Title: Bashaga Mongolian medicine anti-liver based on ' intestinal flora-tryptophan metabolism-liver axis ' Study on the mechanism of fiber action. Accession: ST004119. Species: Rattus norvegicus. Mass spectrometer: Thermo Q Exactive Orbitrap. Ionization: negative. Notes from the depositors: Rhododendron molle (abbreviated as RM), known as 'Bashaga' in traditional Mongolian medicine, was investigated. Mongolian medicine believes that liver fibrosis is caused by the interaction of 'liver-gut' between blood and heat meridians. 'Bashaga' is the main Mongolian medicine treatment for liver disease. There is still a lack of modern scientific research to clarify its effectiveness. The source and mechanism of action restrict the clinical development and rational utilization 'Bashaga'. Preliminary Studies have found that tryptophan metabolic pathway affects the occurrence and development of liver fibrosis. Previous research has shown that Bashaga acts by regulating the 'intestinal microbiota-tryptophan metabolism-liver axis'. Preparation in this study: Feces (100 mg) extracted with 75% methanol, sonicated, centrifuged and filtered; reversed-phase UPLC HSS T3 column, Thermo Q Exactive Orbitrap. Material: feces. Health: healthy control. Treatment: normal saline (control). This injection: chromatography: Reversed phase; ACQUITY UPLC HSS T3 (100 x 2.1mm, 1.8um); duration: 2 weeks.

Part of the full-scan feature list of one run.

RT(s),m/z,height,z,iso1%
426,525.2893,8.1e4,-,-
426,337.2385,7.7e4,-,-
426,306.8157,7.0e4,-,-
426,361.2383,7.0e4,-,-
426,217.8773,5.9e4,-,-
426,493.3534,4.8e4,-,-
426,305.8606,4.3e4,-,-
426,482.7894,4.2e4,-,-
426,223.8390,4.0e4,-,-
426,451.3065,3.9e4,-,-
426,569.3703,3.5e4,-,-
429,655.3462,4.1e5,1,39
429,482.2523,2.7e5,1,24
429,163.9278,2.6e5,-,-
429,481.2630,1.5e5,-,-
429,521.2945,1.5e5,1,34
429,423.2964,1.3e5,-,-
429,537.3252,1.0e5,-,-
429,259.8775,9.2e4,-,-
429,503.3381,8.6e4,-,-
429,647.3625,6.4e4,-,-
429,577.2763,5.5e4,-,-
429,211.9208,4.8e4,-,-
429,480.3410,4.1e4,-,-
429,437.2693,3.6e4,-,-
429,220.8342,3.3e4,-,-
429,332.1742,3.2e4,-,-
429,269.9065,3.1e4,-,-
429,478.3617,3.0e4,-,-
429,554.7188,3.0e4,-,-
429,325.1659,2.7e4,-,-
431,461.3272,4.0e5,1,32
431,336.8588,3.8e5,-,-
431,209.9485,2.4e5,-,-
431,219.8450,1.9e5,-,-
431,249.8487,1.8e5,-,-
431,314.8175,1.2e5,-,-
431,457.2973,7.5e4,-,-
431,195.9014,6.3e4,-,-
431,373.2381,5.3e4,-,-
431,276.8677,5.2e4,-,-
431,243.8942,4.9e4,-,-
431,341.8362,4.8e4,-,-
431,299.8244,4.1e4,-,-
431,381.9600,3.9e4,-,-
431,205.9227,3.3e4,-,-
431,194.9235,3.1e4,-,-
431,211.9460,3.1e4,-,-
433,325.8540,8.4e4,-,-
433,241.8859,6.3e4,-,-
433,214.8909,4.7e4,-,-
435,277.1445,3.2e5,-,-
435,226.8236,1.8e5,-,-
435,291.1600,1.7e5,-,-
435,477.3584,1.5e5,-,-
435,491.3374,1.2e5,-,-
435,371.1527,9.6e4,-,-
435,599.2306,7.9e4,-,-
435,215.9934,2.0e4,-,-
435,200.8049,1.9e4,-,-
437,255.2321,3.7e5,-,-
437,569.1930,3.6e5,-,-
437,620.1905,3.4e5,-,-
437,595.1842,3.3e5,-,-
437,698.1329,2.6e5,-,-
437,550.2085,2.5e5,-,-
437,542.1739,2.0e5,-,-
437,598.2078,2.0e5,-,-
437,637.1804,1.8e5,-,-
437,481.3535,1.7e5,-,-
437,104.9267,1.7e5,-,-
437,510.2372,1.6e5,-,-
437,588.2535,1.6e5,-,-
437,582.2358,1.4e5,-,-
437,622.2330,1.1e5,-,-
437,199.8861,9.7e4,-,-
437,592.1949,9.2e4,-,-
437,632.1887,8.8e4,-,-
437,178.9228,7.2e4,-,-
437,138.9058,7.2e4,-,-
437,356.0472,7.1e4,-,-
437,253.1444,6.3e4,-,-
437,328.0521,6.1e4,-,-
440,699.3805,3.4e5,1,45
440,333.2050,2.2e5,-,-
440,176.8361,1.7e5,-,-
440,436.0874,1.4e5,-,-
440,475.3064,9.2e4,-,-
440,535.3642,8.2e4,-,-
440,241.9113,6.5e4,-,-
440,190.8580,2.5e4,-,-
440,131.0702,2.2e4,-,-
442,323.2227,4.0e5,1,22
442,398.0718,1.3e5,-,-
442,400.0688,1.0e5,-,-
442,237.2221,8.3e4,-,-
442,495.2782,7.3e4,-,-
442,445.3322,3.2e4,-,-
442,705.4336,3.1e4,-,-
444,663.4111,2.7e5,-,-
